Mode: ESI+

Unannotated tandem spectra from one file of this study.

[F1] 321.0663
strong (>30%): 84.9603 70.0658
medium (5-30%): 72.0814 89.0606 125.0720 57.0704 74.0609 84.0448
weak (<5%): 69.0706 134.0963

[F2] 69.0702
strong (>30%): 57.0704 69.0706

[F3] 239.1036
strong (>30%): 84.9603 70.0657
medium (5-30%): 72.0814 89.0604 125.0719 57.0707 133.0883 74.0608 84.0452
weak (<5%): 69.0707 129.1037 112.0515

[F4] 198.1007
strong (>30%): 84.9604 70.0657
medium (5-30%): 72.0814 125.0719 57.0709 133.0870 84.0451
weak (<5%): 74.0609 69.0705 112.0517 129.1037

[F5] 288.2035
strong (>30%): 86.0971 70.0657
medium (5-30%): 72.0814 133.0870 84.0451 69.0705 112.0517
weak (<5%): 129.1037

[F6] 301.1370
strong (>30%): 84.9604 86.0971 70.0657
medium (5-30%): 57.0709 133.0870
weak (<5%): 112.0517

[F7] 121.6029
strong (>30%): 84.9604 70.0658
medium (5-30%): 84.0816 72.0814 89.0606 57.0709
weak (<5%): 84.0453 74.0609 112.0514 69.0704

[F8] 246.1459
strong (>30%): 70.0658 84.0816
medium (5-30%): 72.0814 125.0720 133.0874 57.0709 152.0578 84.0453 74.0609 112.0514 69.0704 136.0684
weak (<5%): 129.1049

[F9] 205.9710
strong (>30%): 84.9604 84.0815
medium (5-30%): 68.9829 155.9020 70.0658 185.9131 66.0199
weak (<5%): 110.0716 89.0605 203.9059

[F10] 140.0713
strong (>30%): 84.9604 86.0971
medium (5-30%): 133.0878
weak (<5%): 102.1286 112.0521

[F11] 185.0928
strong (>30%): 86.0971 70.0658
medium (5-30%): 132.1027 133.0878
weak (<5%): 102.1286 112.0521

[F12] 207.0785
strong (>30%): 84.9604 86.0971 70.0658
medium (5-30%): 84.0816 89.0604 72.0814 125.0724 133.0878 57.0709
weak (<5%): 152.0578 84.0450 74.0606 112.0521 69.0705
